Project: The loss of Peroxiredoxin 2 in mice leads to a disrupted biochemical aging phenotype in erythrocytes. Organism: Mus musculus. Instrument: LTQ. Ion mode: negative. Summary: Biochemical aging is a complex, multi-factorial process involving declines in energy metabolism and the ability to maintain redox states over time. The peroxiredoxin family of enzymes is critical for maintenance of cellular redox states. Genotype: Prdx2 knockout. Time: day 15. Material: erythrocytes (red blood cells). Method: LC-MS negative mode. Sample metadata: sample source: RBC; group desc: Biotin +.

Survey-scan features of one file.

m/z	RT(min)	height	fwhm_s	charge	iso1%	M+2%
655.5	6.09	3.7e3	2	-	-	-
670.4	6.09	2.9e3	3	-	-	-
719.6	6.10	1.2e4	29	-	-	-
901.9	6.10	9.9e3	2	-	-	-
650.7	6.10	9.5e3	16	-	-	-
610.3	6.10	6.4e3	6	1	56	-
723.6	6.10	6.2e3	8	-	-	-
863.2	6.10	6.0e3	9	-	-	-
226.3	6.10	5.1e3	6	-	-	-
111.0	6.10	4.7e3	3	-	-	-
379.3	6.10	3.8e3	10	-	-	-
385.2	6.10	3.5e3	12	-	-	-
693.0	6.10	3.4e3	3	-	-	-
682.3	6.10	2.8e3	7	-	-	-
349.4	6.10	2.6e3	6	-	-	-
321.4	6.10	2.5e3	5	-	-	-
906.2	6.10	2.4e3	3	-	-	-
329.0	6.10	8.0e3	6	-	-	-
326.5	6.10	5.3e3	9	-	-	-
370.9	6.10	5.3e3	6	-	-	-
870.6	6.10	4.9e3	4	-	-	-
629.0	6.10	4.1e3	6	-	-	-
616.5	6.10	4.1e3	3	-	-	-
929.8	6.10	3.9e3	6	-	-	-
382.5	6.10	3.8e3	3	-	-	-
916.2	6.10	2.9e3	5	-	-	-
673.7	6.10	2.9e3	7	-	-	-
578.7	6.10	2.7e3	6	-	-	-
426.3	6.10	2.3e3	4	-	-	-
494.6	6.10	2.3e3	4	-	-	-
607.7	6.10	1.8e3	8	-	-	-
806.3	6.11	8.3e3	9	-	-	-
144.3	6.11	5.8e3	4	-	-	-
408.5	6.11	4.9e3	6	-	-	-
619.7	6.11	4.9e3	4	-	-	-
733.7	6.11	4.8e3	3	-	-	-
507.4	6.11	4.7e3	3	-	-	-
653.9	6.11	4.7e3	4	-	-	-
482.3	6.11	4.4e3	4	-	-	-
463.5	6.11	3.9e3	5	-	-	-
380.5	6.11	3.6e3	4	-	-	-
156.2	6.11	2.9e3	19	-	-	-
797.6	6.11	2.9e3	3	-	-	-
666.6	6.12	1.2e4	12	-	-	-
802.4	6.12	1.1e4	11	-	-	-
786.5	6.12	9.9e3	7	1	75	-
329.4	6.12	8.8e3	12	-	-	-
381.5	6.12	8.2e3	9	-	-	-
808.4	6.12	6.0e3	5	-	-	-
259.1	6.12	6.0e3	8	-	-	-
903.9	6.12	4.9e3	6	-	-	-
423.5	6.12	4.7e3	8	-	-	-
564.6	6.12	3.8e3	14	-	-	-
641.5	6.12	2.9e3	14	-	-	-
449.4	6.12	1.9e3	5	-	-	-
777.9	6.12	4.8e3	3	1	79	-
693.8	6.12	4.5e3	3	-	-	-
654.7	6.12	4.4e3	2	-	-	-
781.0	6.12	3.4e3	6	-	-	-
725.2	6.12	3.3e3	4	-	-	-
931.3	6.12	3.2e3	3	-	-	-
640.6	6.12	3.0e3	8	-	-	-
238.2	6.12	2.8e3	14	-	-	-
244.2	6.12	2.7e3	10	-	-	-
569.6	6.12	2.2e3	3	-	-	-
824.3	6.12	2.2e3	4	-	-	-
613.0	6.12	2.0e3	7	-	-	-
880.0	6.13	7.9e3	4	1	79	-
636.9	6.13	7.7e3	3	-	-	-
665.8	6.13	6.6e3	8	-	-	-
889.4	6.13	6.5e3	4	-	-	-
415.5	6.13	5.8e3	9	-	-	-
807.4	6.13	5.1e3	6	-	-	-
915.8	6.13	5.0e3	3	1	83	-
505.5	6.13	4.9e3	6	-	-	-
396.4	6.13	4.2e3	3	-	-	-
595.6	6.13	4.1e3	3	-	-	-
851.3	6.13	3.9e3	4	-	-	-
865.3	6.13	3.3e3	3	-	-	-
228.7	6.14	1.2e4	3	-	-	-
506.5	6.14	9.6e3	11	-	-	-
777.2	6.14	6.1e3	3	1	61	-
375.3	6.14	5.1e3	4	-	-	-
602.7	6.14	4.3e3	4	-	-	-
394.4	6.14	2.7e3	2	-	-	-
401.0	6.14	2.6e3	4	-	-	-
443.8	6.14	2.1e3	5	-	-	-
372.5	6.15	7.0e3	8	-	-	-
689.4	6.15	5.8e3	4	-	-	-
775.9	6.15	4.8e3	3	-	-	-
383.4	6.15	4.8e3	6	-	-	-
724.6	6.15	4.7e3	14	-	-	-
805.7	6.15	4.5e3	5	-	-	-
708.5	6.15	4.5e3	4	-	-	-
680.9	6.15	4.3e3	5	-	-	-
432.5	6.15	4.2e3	3	-	-	-
142.2	6.15	3.9e3	12	-	-	-
878.4	6.15	3.6e3	6	-	-	-
625.1	6.15	3.4e3	6	-	-	-
627.4	6.15	2.9e3	7	-	-	-
